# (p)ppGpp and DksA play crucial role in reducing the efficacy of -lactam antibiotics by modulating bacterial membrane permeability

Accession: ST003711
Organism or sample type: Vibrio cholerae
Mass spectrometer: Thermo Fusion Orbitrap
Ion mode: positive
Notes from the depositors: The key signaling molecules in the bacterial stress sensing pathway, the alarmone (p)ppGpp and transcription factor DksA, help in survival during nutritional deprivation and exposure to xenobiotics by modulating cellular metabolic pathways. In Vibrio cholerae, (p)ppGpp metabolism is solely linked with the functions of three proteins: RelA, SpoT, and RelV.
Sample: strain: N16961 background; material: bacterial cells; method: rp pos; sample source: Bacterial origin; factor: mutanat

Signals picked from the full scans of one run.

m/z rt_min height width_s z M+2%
376.3423 11.09 3.5e4 7 - -
591.3738 11.09 2.9e4 9 2 -
560.4706 11.09 1.2e4 27 - -
352.3211 11.12 4.0e4 7 - -
468.3085 11.12 3.2e4 6 - -
321.3153 11.12 2.3e4 7 - -
615.4968 11.12 1.9e4 21 - -
422.2948 11.12 1.9e4 9 - -
852.7480 11.12 1.4e4 7 - -
369.7498 11.12 1.1e4 14 - -
271.2057 11.12 1.1e4 14 - -
797.5303 11.12 1.0e4 16 - -
551.5043 11.12 9.9e3 16 - -
237.2214 11.12 9.6e3 34 - -
767.5614 11.12 9.3e3 21 - -
722.1672 11.12 8.0e3 9 - -
648.4687 11.12 6.9e3 7 - -
719.4860 11.15 4.5e4 20 1 -
680.4870 11.15 3.5e4 7 1 -
364.2246 11.15 2.8e4 11 - -
336.3109 11.15 2.5e4 12 - -
610.5399 11.15 2.2e4 21 1 -
528.4990 11.15 2.0e4 13 - -
668.6560 11.15 1.9e4 25 - -
553.3687 11.15 1.2e4 37 - -
391.7542 11.15 1.1e4 14 - -
772.5172 11.15 1.0e4 18 - -
447.3463 11.15 7.9e3 20 - -
593.5140 11.15 7.9e3 12 - -
89.0598 11.15 7.7e3 12 - -
205.1951 11.15 7.6e3 18 - -
531.4076 11.15 7.1e3 9 - -
341.2663 11.19 4.6e4 7 - -
319.2845 11.19 2.8e4 7 - -
356.2357 11.19 1.2e4 7 - -
587.4657 11.19 9.6e3 13 - -
582.5089 11.19 9.5e3 11 - -
240.1652 11.19 7.8e3 16 - -
792.5751 11.19 7.0e3 16 - -
339.2895 11.21 2.6e4 20 - -
596.3934 11.21 2.0e4 7 - -
658.4408 11.21 1.9e4 14 1 -
708.5175 11.21 7.0e3 9 - -
283.2031 11.27 1.7e4 16 - -
734.5321 11.27 1.7e4 16 - -
708.4727 11.27 1.7e4 30 2 -
337.7073 11.27 1.4e4 16 - -
136.9542 11.27 7.2e3 27 - -
129.0303 11.30 3.3e4 119 - -
690.7373 11.30 2.1e4 14 - -
540.5357 11.30 2.1e4 13 - -
690.3390 11.30 1.7e4 14 - -
363.1964 11.30 1.7e4 14 - -
357.7455 11.30 1.5e4 23 - -
273.2213 11.30 1.2e4 28 - -
437.3604 11.30 1.0e4 11 - -
366.2353 11.30 9.3e3 16 - -
716.4586 11.30 9.0e3 7 - -
758.4801 11.30 8.6e3 20 - -
371.7193 11.30 7.8e3 14 - -
744.4256 11.30 6.0e3 11 - -
663.4654 11.33 4.4e4 7 - -
702.5348 11.33 4.2e4 11 - -
597.4578 11.33 4.1e4 11 1 -
540.4105 11.33 3.6e4 7 - -
496.3846 11.33 3.3e4 7 - -
707.4904 11.33 3.1e4 11 - -
584.4368 11.33 3.0e4 9 - -
501.3395 11.33 2.8e4 9 - -
751.5179 11.33 2.7e4 11 - -
357.7402 11.33 2.4e4 18 - -
641.4825 11.33 2.4e4 11 1 -
545.3658 11.33 2.4e4 11 - -
678.4719 11.33 2.0e4 11 - -
387.3471 11.33 1.9e4 7 - -
404.3737 11.33 1.9e4 7 - -
350.3265 11.33 1.5e4 9 - -
685.5090 11.33 1.3e4 9 - -
333.3000 11.33 1.3e4 34 - -
291.1956 11.36 4.2e4 9 - -
701.4923 11.36 4.1e4 18 2 -
413.2876 11.36 3.9e4 9 - -
408.3320 11.36 3.4e4 9 - -
452.3582 11.36 3.4e4 7 - -
457.3136 11.36 3.3e4 9 - -
717.9668 11.36 3.1e4 16 1 -
355.2819 11.36 2.8e4 11 - -
179.0703 11.36 2.6e4 9 - -
790.5869 11.36 1.4e4 9 - -
689.4012 11.36 1.1e4 12 - -
172.7505 11.36 1.1e4 14 - -
480.5504 11.36 1.1e4 21 - -
763.5939 11.36 8.0e3 12 - -
695.3547 11.39 4.1e4 12 - -
685.7104 11.39 4.1e4 12 - -
690.2837 11.39 2.7e4 14 1 -
690.7214 11.39 2.5e4 11 1 -
686.7039 11.39 1.8e4 11 - -
702.9934 11.39 1.5e4 16 - -
299.2008 11.39 1.2e4 9 - -
378.3347 11.42 3.4e4 5 - -
498.4884 11.42 3.2e4 9 - -
356.3161 11.42 2.1e4 9 - -
410.4722 11.42 1.9e4 7 - -
774.4578 11.42 1.6e4 25 - -
383.2464 11.42 1.4e4 7 - -
724.5005 11.42 1.3e4 20 - -
366.7271 11.42 1.2e4 25 - -
285.2214 11.42 1.2e4 30 - -
790.4308 11.42 1.1e4 23 - -
310.3105 11.42 9.6e3 11 - -
121.0165 11.42 9.0e3 34 - -
706.5013 11.45 3.5e4 14 1 -
653.4429 11.45 2.0e4 11 - -
403.7378 11.45 1.5e4 18 - -
358.2419 11.45 1.4e4 18 - -
728.4647 11.45 1.4e4 25 - -
698.5005 11.45 1.1e4 9 - -
814.5107 11.45 1.1e4 9 - -
169.1223 11.45 8.4e3 12 - -
368.4251 11.48 2.9e4 20 - -
521.8803 11.48 2.5e4 5 - -
127.1118 11.48 8.6e3 27 - -
104.9634 11.48 7.1e3 27 - -
475.2822 11.51 3.1e4 9 - -
684.4584 11.51 3.0e4 16 1 -
715.4524 11.51 1.4e4 28 - -
102.0995 11.51 1.2e4 78 - -
731.9823 11.51 1.1e4 18 2 -
343.2957 11.51 8.8e3 9 - -
175.9852 11.51 8.3e3 34 - -
350.7150 11.54 3.5e4 14 2 -
549.2499 11.54 1.5e4 7 - -
472.8353 11.54 1.5e4 26 - -
565.5674 11.54 1.5e4 34 - -
695.4625 11.54 1.3e4 12 - -
342.7263 11.54 8.9e3 12 - -
120.0198 11.54 8.0e3 21 - -
521.4565 11.57 4.0e4 51 1 -
370.7578 11.57 2.8e4 16 2 -
385.7246 11.57 2.5e4 11 2 -
386.7326 11.57 1.3e4 9 - -
730.4746 11.57 1.2e4 11 2 -
141.0139 11.57 7.8e3 64 - -
275.2370 11.60 2.4e4 30 - -
715.0008 11.60 1.9e4 11 2 -
737.9842 11.60 1.6e4 9 - -
586.5406 11.60 1.1e4 9 - -
151.0452 11.60 1.0e4 32 - -
162.9737 11.60 1.0e4 26 - -
771.5156 11.63 3.2e4 30 - -
702.5065 11.63 3.1e4 19 - -
680.4808 11.63 2.4e4 19 - -
447.3467 11.63 1.6e4 11 - -
785.4648 11.63 1.2e4 9 - -
615.4961 11.63 1.1e4 18 - -
742.4702 11.63 9.6e3 7 - -
493.2808 11.66 2.4e4 9 - -
515.2628 11.66 2.2e4 7 - -
407.3327 11.66 1.5e4 14 - -
421.3287 11.66 1.3e4 7 - -
400.4153 11.66 1.2e4 7 - -
257.2476 11.69 2.2e4 7 - -
719.4869 11.69 2.1e4 27 - -
721.6462 11.69 2.1e4 21 - -
711.4543 11.69 1.9e4 21 - -
716.7564 11.69 1.5e4 14 - -
522.3833 11.69 1.4e4 7 - -
732.5535 11.71 4.5e4 53 1 -
723.5119 11.71 4.1e4 7 - -
715.4802 11.71 3.9e4 7 - -
441.2005 11.71 3.9e4 9 - -
710.5047 11.71 3.7e4 7 - -
903.1240 11.71 3.4e4 7 2 -
645.4493 11.71 3.2e4 23 - -
722.0311 11.71 2.9e4 7 - -
418.3532 11.71 2.8e4 7 - -
603.5348 11.71 2.8e4 25 1 -
304.2612 11.71 2.6e4 12 - -
458.2332 11.71 2.6e4 7 - -
341.2683 11.71 2.6e4 11 - -
887.6258 11.71 2.4e4 11 2 -
761.4863 11.71 2.2e4 7 - -
458.3624 11.71 2.2e4 7 - -
749.5342 11.71 2.1e4 28 1 -
404.3140 11.71 1.8e4 11 - -
420.3318 11.71 1.8e4 9 - -
495.4407 11.71 1.6e4 27 - -
716.2854 11.71 1.4e4 16 - -
716.7669 11.71 1.3e4 16 - -
774.5277 11.71 1.1e4 28 - -
419.2295 11.74 4.6e4 9 - -
429.2402 11.74 2.7e4 9 - -
421.2537 11.74 2.5e4 11 - -
443.1988 11.74 2.5e4 9 - -
287.2369 11.74 2.5e4 12 - -
430.2013 11.74 2.4e4 9 - -
466.3505 11.74 2.4e4 11 - -
550.8631 11.74 2.4e4 11 2 -
401.2479 11.74 2.4e4 7 - -
559.2888 11.74 2.3e4 7 - -
270.2792 11.74 2.2e4 7 - -
775.5485 11.74 2.2e4 19 - -
354.3368 11.74 2.1e4 7 - -
493.2508 11.74 2.0e4 7 - -
499.2748 11.74 1.2e4 7 - -
556.5299 11.77 3.5e4 14 1 -
411.2251 11.77 2.3e4 11 - -
633.4552 11.77 2.0e4 7 - -
130.9643 11.77 1.5e4 35 - -
674.4754 11.77 1.4e4 18 - -
163.0390 11.77 9.6e3 57 - -
452.3946 11.80 4.5e4 12 - -
540.4470 11.80 4.2e4 11 1 -
545.4019 11.80 3.6e4 12 1 -
584.4733 11.80 3.5e4 9 - -
589.4288 11.80 2.5e4 9 - -
369.2977 11.80 2.4e4 11 - -
479.3944 11.80 2.3e4 12 - -
628.4994 11.80 2.2e4 11 - -
391.3419 11.80 2.0e4 9 - -
340.3574 11.80 1.7e4 12 - -
792.5748 11.80 1.1e4 21 - -
646.4526 11.80 1.0e4 11 - -
385.7246 11.83 4.4e4 11 2 -
722.4876 11.83 3.7e4 9 2 -
737.9854 11.83 3.4e4 11 1 -
413.3239 11.83 3.3e4 11 - -
408.3684 11.83 2.4e4 9 - -
728.0093 11.83 2.1e4 9 - -
435.3681 11.83 1.8e4 11 - -
750.9931 11.83 1.7e4 7 - -
523.4205 11.83 1.5e4 9 - -
751.9988 11.83 1.4e4 7 - -
797.5306 11.83 1.2e4 28 - -
816.4470 11.83 1.2e4 9 - -
603.3151 11.83 1.2e4 7 - -
357.2434 11.83 1.1e4 11 - -
791.4817 11.83 1.0e4 14 - -
742.5257 11.83 9.1e3 7 - -
760.4864 11.86 4.3e4 14 - -
785.4633 11.86 3.7e4 14 - -
754.4793 11.86 3.0e4 12 1 -
485.8430 11.86 3.0e4 12 2 -
790.4464 11.86 2.8e4 12 1 31
363.7228 11.86 2.3e4 14 - -
766.5354 11.86 1.9e4 21 1 -
134.9587 11.86 1.7e4 213 - -
419.7146 11.86 1.5e4 14 - -
524.4756 11.86 1.3e4 18 - -
422.2043 11.86 1.2e4 11 - -
824.4415 11.86 1.1e4 9 - -
233.0769 11.86 9.6e3 34 - -
175.9852 11.86 8.5e3 50 - -
391.7541 11.89 3.1e4 12 2 -
379.7348 11.89 2.3e4 11 - -
168.9804 11.89 2.1e4 39 - -
150.0155 11.89 1.8e4 34 - -
805.4536 11.89 1.6e4 14 - -
351.7228 11.89 1.6e4 20 - -
766.4687 11.89 1.1e4 12 - -
812.4282 11.89 1.0e4 9 - -
415.1827 11.89 8.1e3 12 - -
647.3413 11.89 7.9e3 7 - -
144.9809 11.92 1.8e4 32 - -
817.4664 11.92 1.5e4 14 - -
277.0959 11.92 1.2e4 34 - -
902.5154 11.92 1.0e4 18 - -
371.2592 11.92 9.9e3 11 - -
452.2772 11.92 9.8e3 23 - -
199.0941 11.92 9.8e3 46 - -
141.0908 11.92 7.4e3 9 - -
202.0331 11.92 7.2e3 16 - -
162.9737 11.95 4.1e4 27 - -
125.9863 11.95 3.4e4 37 - -
330.3367 11.95 2.0e4 20 - -
393.2975 11.95 2.0e4 25 - -
131.9614 11.95 9.6e3 34 - -
371.1742 11.95 9.3e3 30 - -
166.0023 11.95 8.6e3 18 - -
686.4731 11.95 7.5e3 21 - -
172.9787 11.98 4.0e4 32 - -
88.9911 11.98 3.2e4 37 - -
144.9482 11.98 2.9e4 34 - -
765.4652 11.98 2.3e4 16 - -
177.0071 11.98 2.3e4 28 - -
376.2595 11.98 2.2e4 67 - -
160.9600 11.98 1.9e4 32 - -
167.0227 11.98 1.7e4 36 - -
158.0125 11.98 1.3e4 37 - -
206.1023 11.98 1.2e4 32 - -
357.1472 11.98 8.3e3 14 - -
154.9647 11.98 8.0e3 27 - -
142.0350 11.98 7.3e3 36 - -
325.1352 11.98 6.6e3 25 - -
441.2976 12.01 3.8e4 78 1 -
284.2277 12.01 3.3e4 67 - -
255.0588 12.01 3.1e4 41 - -
437.1936 12.01 2.6e4 20 - -
398.2415 12.01 2.0e4 21 1 -
152.9693 12.01 1.9e4 154 - -
176.9744 12.01 1.7e4 30 - -
180.9842 12.01 1.6e4 25 - -
301.1327 12.01 1.3e4 32 - -
143.9969 12.01 1.3e4 36 - -
153.0052 12.01 1.3e4 28 - -
393.2861 12.01 1.1e4 41 - -
317.1273 12.01 1.0e4 32 - -
88.9527 12.01 9.6e3 39 - -
181.0020 12.01 9.5e3 46 - -
257.1359 12.01 8.6e3 48 - -
175.0359 12.01 7.6e3 37 - -
197.0178 12.01 7.5e3 23 - -
263.9339 12.01 6.3e3 23 - -
174.9756 12.04 2.5e4 28 - -
70.9806 12.04 2.5e4 37 - -
359.2105 12.04 2.3e4 34 - -
103.0068 12.04 1.7e4 16 - -
153.0071 12.04 1.5e4 39 - -
105.0398 12.04 1.3e4 41 - -
138.9894 12.04 1.3e4 30 - -
432.2381 12.04 1.2e4 28 - -
194.9999 12.04 9.1e3 23 - -
134.0379 12.04 8.3e3 37 - -
236.9150 12.04 8.0e3 14 - -
207.0628 12.04 6.5e3 14 - -
162.9499 12.04 5.5e3 9 - -
195.0993 12.04 5.3e3 46 - -
148.9758 12.07 4.1e4 20 - -
158.9631 12.07 3.2e4 32 - -
120.9788 12.07 2.6e4 46 - -
161.0937 12.07 2.3e4 82 - -
151.0452 12.07 1.5e4 50 - -
345.1949 12.07 1.4e4 34 - -
217.0384 12.07 1.0e4 23 - -
121.9886 12.07 9.6e3 12 - -
121.0174 12.07 9.3e3 25 - -
219.0540 12.07 8.7e3 37 - -
246.9438 12.07 7.8e3 28 - -
239.0890 12.07 6.9e3 35 - -
152.9472 12.07 6.2e3 12 - -
120.0268 12.07 6.1e3 23 - -
306.2429 12.07 5.7e3 57 - -
247.0853 12.07 5.7e3 21 - -
103.9782 12.10 3.6e4 37 - -
142.9494 12.10 3.6e4 30 - -
134.0355 12.10 3.4e4 51 - -
123.0033 12.10 3.0e4 32 - -
71.9520 12.10 1.5e4 37 - -
120.0198 12.10 1.3e4 51 - -
256.0792 12.10 1.2e4 35 - -
80.9480 12.10 1.1e4 39 - -
224.9663 12.10 8.4e3 21 - -
394.3470 12.10 6.8e3 78 - -
252.9612 12.10 6.8e3 25 - -
185.0794 12.10 6.0e3 28 - -
206.0668 12.10 5.8e3 16 - -
220.9348 12.10 5.7e3 16 - -
216.1288 12.10 5.4e3 27 - -
277.2138 12.10 5.1e3 14 - -
136.0044 12.13 1.6e4 36 - -
140.0319 12.13 1.5e4 51 - -
299.1983 12.13 1.5e4 37 - -
319.1419 12.13 7.5e3 44 - -
271.0327 12.13 7.1e3 34 - -
301.1411 12.16 4.4e4 66 1 -
157.0836 12.16 2.9e4 92 - -
285.1911 12.16 2.1e4 60 - -
107.9669 12.16 1.3e4 50 - -
415.2117 12.16 1.1e4 39 - -
141.0908 12.16 9.0e3 20 - -
131.0016 12.16 7.9e3 37 - -
137.0767 12.16 6.1e3 21 - -
117.1023 12.16 5.5e3 48 - -
179.0225 12.16 5.4e3 18 - -
90.9768 12.16 5.3e3 14 - -
187.0014 12.16 5.1e3 28 - -
144.9921 12.16 4.3e3 18 - -
255.1721 12.19 2.7e4 48 - -
113.0190 12.19 1.7e4 39 - -
167.1066 12.19 1.2e4 27 - -
192.0085 12.19 8.1e3 37 - -
100.1122 12.19 6.1e3 55 - -
449.3603 12.19 6.1e3 23 - -
240.1651 12.22 1.7e4 67 - -
219.0276 12.22 1.2e4 37 - -
325.1776 12.22 9.7e3 39 - -
213.1481 12.22 6.5e3 16 - -
299.2469 12.22 6.2e3 28 - -
225.1464 12.22 5.5e3 27 - -
181.0838 12.22 5.3e3 53 - -
250.2014 12.22 5.3e3 21 - -
175.0278 12.22 4.9e3 21 - -
139.0503 12.22 4.0e3 16 - -
104.0707 12.22 3.9e3 20 - -
159.9823 12.25 1.2e4 50 - -
179.1046 12.25 5.7e3 30 - -
149.0961 12.25 5.0e3 27 - -
200.0320 12.25 4.9e3 18 - -
203.0591 12.28 6.8e3 39 - -
